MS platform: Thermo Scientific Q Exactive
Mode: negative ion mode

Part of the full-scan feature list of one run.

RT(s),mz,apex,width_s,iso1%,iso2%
590,156.999,8.6e4,18,-,-
590,336.887,8.2e4,29,-,-
590,148.906,7.5e4,4,-,-
590,196.976,4.0e4,29,-,-
590,292.924,3.9e4,27,-,-
590,507.993,3.6e4,15,-,-
590,603.966,3.0e4,15,-,-
590,112.012,3.0e4,24,-,-
591,140.963,1.8e5,6,-,-
591,254.959,3.7e4,49,-,-
591,412.882,2.9e4,24,-,-
592,625.948,3.1e4,17,-,-
592,122.033,1.6e5,13,-,-
592,527.970,7.2e4,17,-,-
592,252.491,5.9e4,15,-,-
592,273.002,4.7e4,9,-,-
592,263.475,3.0e4,20,-,-
594,314.906,8.3e4,31,-,-
594,200.943,5.5e4,61,-,-
594,80.963,3.4e4,49,-,-
594,141.071,2.0e5,7,-,-
594,97.000,1.7e5,12,-,-
596,140.964,1.6e5,4,-,-
599,97.000,1.5e5,14,-,-
600,298.932,7.3e4,45,-,-
600,96.960,2.0e5,2,-,-
600,156.999,7.3e4,3,-,-
602,238.910,2.9e4,29,-,-
605,96.960,2.1e5,9,-,-
607,140.963,2.1e5,18,-,-
607,156.999,7.0e4,7,-,-
607,141.071,1.9e5,6,-,-
608,122.033,1.7e5,6,-,-
608,120.987,3.1e4,39,-,-
609,74.024,2.4e5,4,-,-
609,118.051,4.5e4,3,-,-
609,129.077,3.4e4,2,-,-
609,121.041,2.8e4,4,-,-
610,224.803,5.1e4,135,-,-
610,78.981,4.2e4,18,-,-
610,191.105,4.1e4,17,-,-
610,190.936,4.2e4,5,-,-
610,83.001,4.1e4,5,-,-
610,78.937,4.0e4,5,-,-
610,217.108,3.0e4,90,-,-
611,159.965,1.3e5,47,-,-
611,140.963,2.0e5,4,-,-
612,174.947,2.2e5,58,-,-
614,280.036,2.3e5,21,6,-
614,122.985,1.2e5,29,-,-
615,156.999,8.2e4,7,-,-
615,164.021,5.0e4,46,-,-
615,213.086,2.9e4,31,-,-
615,243.083,2.6e5,28,14,-
616,97.000,1.1e5,10,-,-
616,399.995,3.0e4,23,-,-
618,96.939,1.1e5,13,-,-
618,482.961,9.1e4,25,-,-
618,402.995,4.2e4,16,-,-
618,378.013,3.0e4,23,-,-
618,96.960,2.2e5,10,-,-
618,122.033,1.6e5,17,-,-
618,324.083,5.4e4,25,-,-
618,362.039,4.3e4,25,-,-
619,241.959,3.3e4,25,-,-
619,242.202,2.9e4,15,-,-
620,78.937,3.3e4,6,-,-
620,190.936,3.2e4,6,-,-
621,179.038,2.4e5,14,-,-
622,83.001,4.1e4,6,-,-
624,140.963,2.1e5,12,-,-
624,156.999,7.4e4,6,-,-
624,83.001,4.9e4,33,-,-
626,122.033,1.6e5,5,-,-
627,141.071,2.0e5,7,-,-
627,83.049,4.5e4,3,-,-
632,140.963,2.0e5,7,-,-
633,141.070,2.0e5,3,-,-
634,333.531,4.3e4,9,-,-
635,333.029,2.4e5,9,-,-
635,667.064,2.4e5,12,25,45
635,334.026,1.1e5,9,26,-
635,633.127,7.3e4,14,22,-
636,140.963,2.0e5,5,-,-
636,156.999,7.1e4,4,-,-
636,136.863,5.8e4,166,-,-
636,306.067,4.6e4,9,-,-
636,120.987,2.8e4,29,-,-
637,148.906,8.2e4,6,-,-
638,742.068,1.8e5,10,24,-
638,122.034,1.4e5,3,-,-
638,105.955,6.7e4,7,-,-
638,156.999,8.0e4,4,-,-
642,97.000,7.2e4,2,-,-
643,141.070,2.0e5,12,-,-
643,156.999,6.6e4,3,-,-
644,148.906,6.7e4,5,-,-
650,179.038,2.3e5,33,-,-
650,423.030,5.6e4,24,-,-
652,96.939,6.1e4,11,-,-
652,83.001,4.0e4,16,-,-
653,156.999,7.1e4,6,-,-
656,105.955,4.8e4,6,-,-
657,148.906,6.1e4,7,-,-
658,140.963,1.8e5,11,-,-
662,105.955,4.5e4,7,-,-
662,141.070,2.0e5,8,-,-
662,97.000,6.2e4,20,-,-
662,83.049,4.5e4,11,-,-
665,179.038,2.3e5,16,-,-
666,535.084,5.8e4,14,43,-
667,140.964,2.0e5,17,-,-
670,181.947,3.8e4,201,-,-
672,115.004,4.8e4,65,-,-
674,105.955,4.5e4,10,-,-
678,148.906,6.5e4,26,-,-
679,120.988,2.8e4,28,-,-
680,156.999,8.1e4,10,-,-
680,265.057,3.8e4,33,-,-
680,141.070,1.7e5,8,-,-
681,140.963,1.7e5,3,-,-
682,227.101,1.1e5,38,-,-
684,123.989,3.8e4,138,-,-
686,96.939,4.4e4,29,-,-
687,140.964,1.5e5,3,-,-
687,105.955,4.7e4,16,-,-
689,98.974,2.9e4,10,-,-
690,141.070,1.5e5,4,-,-
690,156.999,7.7e4,9,-,-
691,141.071,1.9e5,21,-,-
691,83.049,4.4e4,38,-,-
694,83.001,4.0e4,9,-,-
694,217.108,3.7e4,45,-,-
695,141.070,1.6e5,7,-,-
695,156.999,7.5e4,3,-,-
696,98.974,2.8e4,16,-,-
700,141.070,1.8e5,4,-,-
704,83.050,3.3e4,3,-,-
705,179.038,2.5e5,28,-,-
705,140.963,1.8e5,8,-,-
707,156.999,8.3e4,14,-,-
709,105.955,4.5e4,11,-,-
709,97.001,3.5e4,9,-,-
712,140.963,1.8e5,11,-,-
714,179.038,2.2e5,16,-,-
714,156.999,8.6e4,33,-,-
715,141.071,1.8e5,8,-,-
715,83.049,4.2e4,8,-,-
715,97.000,4.0e4,22,-,-
721,140.963,1.8e5,3,-,-
722,141.070,1.8e5,4,-,-
726,140.964,1.8e5,4,-,-
726,105.955,3.8e4,7,-,-
727,83.049,4.1e4,10,-,-
727,97.001,3.2e4,10,-,-
728,83.001,4.4e4,14,-,-
730,105.955,3.9e4,3,-,-
733,140.963,1.6e5,3,-,-
734,141.070,1.8e5,4,-,-
737,83.049,4.8e4,18,-,-
738,172.098,2.9e4,4,-,-
740,217.108,2.8e4,8,-,-
745,141.071,2.0e5,4,-,-
745,97.000,4.3e4,18,-,-
745,156.998,7.7e4,5,-,-
748,111.020,3.1e5,2,-,-
748,140.963,2.4e5,18,5,-
748,116.035,1.7e5,2,-,-
748,130.051,1.1e5,2,-,-
748,144.067,8.3e4,2,-,-
748,92.034,7.5e4,2,-,-
748,118.051,6.4e4,2,-,-
748,83.001,6.3e4,7,-,-
748,90.028,6.2e4,7,-,-
748,158.082,6.0e4,2,-,-
748,116.973,4.8e4,2,-,-
748,127.015,3.8e4,3,-,-
748,172.098,3.4e4,4,-,-
748,88.998,2.9e4,26,-,-
750,120.987,3.1e4,45,-,-
751,282.958,9.8e4,159,-,-
751,217.108,3.3e4,11,-,-
752,83.049,4.4e4,4,-,-
752,364.961,3.3e4,55,-,-
753,260.976,1.0e5,298,-,-
753,143.991,8.6e4,106,-,-
753,120.038,1.7e5,2,-,-
753,119.077,3.5e4,5,-,-
753,172.098,2.8e4,12,-,-
756,156.999,7.4e4,10,-,-
757,143.916,1.7e5,45,-,-
758,99.047,4.3e4,15,-,-
759,129.077,3.5e4,4,-,-
759,263.013,3.3e4,37,-,-
759,100.926,2.9e4,28,-,-
760,99.926,2.2e5,45,-,-
760,141.071,2.2e5,7,-,-
760,203.023,5.7e4,37,-,-
760,83.049,4.4e4,6,-,-
760,121.073,2.9e4,8,-,-
761,148.907,6.7e4,98,-,-
762,140.963,2.2e5,9,-,-
762,156.999,8.3e4,9,-,-
763,83.050,2.9e4,8,-,-
764,141.071,2.1e5,5,-,-
764,105.955,5.9e4,34,-,-
765,136.863,3.8e4,12,-,-
765,299.006,3.6e4,53,-,-
766,217.108,3.3e4,58,-,-
766,162.960,4.4e4,98,-,-
766,286.974,2.9e4,75,-,-
768,141.070,2.0e5,13,-,-
768,305.023,3.6e4,15,-,-
768,76.012,2.9e4,5,-,-
768,246.981,7.2e4,121,-,-
769,204.971,8.1e4,99,-,-
769,156.999,7.1e4,3,-,-
769,200.955,3.1e4,170,-,-
769,181.009,9.1e4,137,-,-
770,140.964,1.7e5,3,-,-
771,132.982,3.9e4,30,-,-
773,177.040,5.4e4,35,-,-
773,115.004,8.1e4,32,-,-
773,191.056,7.6e4,42,-,-
775,98.972,4.6e4,10,-,-
775,189.040,3.8e4,11,-,-
776,96.976,8.9e4,50,-,-
777,163.025,3.0e4,11,-,-
778,156.999,8.9e4,11,-,-
778,175.025,4.0e4,9,-,-
779,134.895,2.1e5,14,-,-
779,136.892,6.6e4,15,-,-
781,193.024,3.0e4,19,-,-
781,196.976,2.9e4,7,-,-
782,97.001,6.7e4,12,-,-
782,159.939,5.4e4,16,-,-
782,83.050,2.8e4,6,-,-
783,111.009,2.0e5,22,-,-
783,96.939,7.6e4,6,-,-
783,294.993,5.0e4,19,-,-
783,158.939,2.4e5,16,-,-
783,160.936,1.2e5,15,-,-
783,195.906,6.5e4,13,-,-
783,174.934,2.8e4,14,-,-
784,140.963,1.1e5,3,-,-
784,117.929,9.4e4,17,-,-
784,336.888,3.1e4,26,-,-
785,115.921,4.5e4,16,-,-
785,114.934,4.1e4,18,-,-
785,236.953,3.5e4,16,-,-
785,154.941,3.4e4,17,-,-
785,198.918,3.3e4,35,-,-
785,196.895,3.2e4,13,-,-
786,97.000,7.6e4,11,-,-
786,159.965,3.8e4,23,-,-
787,141.071,1.5e5,10,-,-
787,216.928,1.2e5,36,-,-
787,155.063,3.4e4,33,-,-
787,314.906,3.1e4,28,-,-
788,194.946,1.2e5,30,-,-
788,176.936,5.6e4,28,-,-
790,140.963,1.5e5,6,-,-
790,141.070,1.5e5,10,-,-
791,98.974,4.6e4,46,-,-
791,83.050,2.8e4,11,-,-
792,156.999,1.1e5,12,-,-
793,140.963,1.6e5,12,-,-
794,98.025,3.3e5,3,-,-
794,105.017,2.0e5,69,-,-
794,293.176,1.5e5,3,-,-
794,116.035,1.5e5,3,-,-
794,130.051,1.1e5,3,-,-
794,269.212,1.0e5,3,-,-
794,213.150,8.3e4,3,-,-
794,184.098,8.2e4,4,-,-
794,299.202,6.7e4,3,-,-
794,144.067,6.1e4,3,-,-
794,92.034,5.9e4,3,-,-
794,118.051,5.9e4,3,-,-
794,158.082,5.7e4,3,-,-
794,173.118,5.0e4,3,-,-
794,121.073,5.0e4,3,-,-
794,172.098,4.5e4,5,-,-
794,271.228,4.2e4,3,-,-
794,255.197,4.0e4,3,-,-
794,120.988,3.9e4,6,-,-
794,77.015,3.7e4,4,-,-
794,221.155,3.4e4,4,-,-
794,352.213,3.3e4,4,-,-
794,76.012,2.9e4,3,-,-
794,127.015,2.9e4,3,-,-
794,187.134,2.8e4,4,-,-
794,164.042,2.8e4,3,-,-
794,89.051,2.8e4,4,-,-
795,156.999,1.1e5,4,-,-
795,96.939,7.2e4,18,-,-
801,97.001,5.1e4,5,-,-
801,83.049,3.1e4,6,-,-
801,141.071,1.3e5,6,-,-
803,140.963,1.6e5,10,-,-
803,83.001,4.2e4,27,-,-
803,297.243,6.6e4,3,-,-
803,154.940,3.7e4,35,-,-
806,156.999,1.1e5,9,-,-
808,98.025,2.8e5,3,-,-
808,116.035,1.3e5,3,-,-
808,104.021,8.8e4,79,-,-
808,130.051,8.8e4,3,-,-
808,92.035,5.8e4,3,-,-
808,165.038,5.6e4,16,-,-
808,118.051,5.5e4,4,-,-
808,97.000,5.5e4,8,-,-
808,144.067,5.4e4,3,-,-
808,83.049,5.0e4,5,-,-
808,121.073,4.9e4,6,-,-
808,158.082,4.6e4,4,-,-
808,99.047,4.3e4,3,-,-
808,224.166,4.2e4,3,-,-
808,76.012,3.0e4,3,-,-
808,294.179,2.8e4,4,-,-
813,141.070,1.6e5,11,-,-
815,156.999,1.2e5,16,-,-
824,96.939,4.7e4,30,-,-
825,120.988,4.4e4,13,-,-
826,116.035,1.0e5,3,-,-
826,92.035,5.1e4,3,-,-
826,119.077,3.9e4,4,-,-
826,77.015,3.1e4,3,-,-
828,97.001,4.2e4,15,-,-
828,83.049,3.5e4,14,-,-
828,155.064,3.2e4,15,-,-
829,141.071,1.6e5,11,-,-
831,140.964,1.7e5,22,-,-
842,141.071,1.6e5,11,-,-
845,140.963,1.4e5,3,-,-
846,141.070,1.4e5,8,-,-
847,143.108,1.2e5,176,-,-
854,140.963,1.6e5,13,-,-
859,140.963,1.4e5,4,-,-
861,141.071,1.6e5,11,-,-
865,97.001,3.7e4,22,-,-
865,155.064,3.5e4,34,-,-
868,154.940,3.7e4,20,-,-
869,198.954,5.5e4,259,-,-
872,83.049,3.6e4,23,-,-
874,204.971,7.3e4,128,-,-
877,118.051,2.8e4,3,-,-
877,96.939,3.2e4,26,-,-
881,156.998,1.1e5,7,-,-
882,141.071,1.6e5,20,-,-
884,140.964,1.6e5,10,-,-
886,156.998,1.1e5,8,-,-
887,83.001,3.9e4,24,-,-
891,120.038,1.6e5,3,-,-
891,92.034,5.0e4,3,-,-
891,77.015,4.3e4,6,-,-
891,119.077,3.6e4,5,-,-
894,156.998,1.1e5,37,-,-
896,162.960,3.8e4,103,-,-
898,246.981,5.8e4,130,-,-
900,140.963,1.5e5,15,-,-
900,83.001,3.9e4,22,-,-
903,141.070,1.5e5,6,-,-
906,141.071,1.5e5,4,-,-
906,280.957,3.5e4,132,-,-
914,141.070,1.5e5,6,-,-
914,140.963,1.4e5,10,-,-
916,140.964,1.3e5,4,-,-
918,140.963,1.3e5,3,-,-
920,96.939,4.2e4,3,-,-
920,83.001,3.6e4,20,-,-
922,141.070,1.6e5,6,-,-
924,213.015,5.3e4,418,-,-
925,123.057,1.8e5,10,-,-
925,82.041,1.7e5,10,-,-
925,113.061,1.6e5,3,-,-
925,129.077,1.6e5,2,-,-
925,124.040,1.4e5,2,-,-
925,94.030,1.3e5,10,-,-
925,164.072,1.3e5,6,-,-
925,99.047,1.3e5,3,-,-
925,99.045,1.2e5,10,-,-
925,112.041,1.2e5,8,-,-
925,118.051,1.1e5,2,-,-
925,108.046,1.0e5,11,-,-
925,150.056,9.8e4,6,-,-
925,136.040,9.5e4,6,-,-
925,144.067,7.9e4,2,-,-
925,173.082,7.7e4,12,-,-
925,122.061,7.3e4,6,-,-
925,159.103,7.3e4,8,-,-
925,111.045,7.0e4,13,-,-
925,144.045,6.9e4,10,-,-
925,241.108,6.7e4,2,-,-
925,199.134,6.4e4,6,-,-
925,86.025,5.5e4,6,-,-
925,224.803,4.9e4,16,-,-
925,142.051,4.9e4,6,-,-
925,172.098,4.7e4,2,-,-
925,83.001,4.7e4,16,-,-
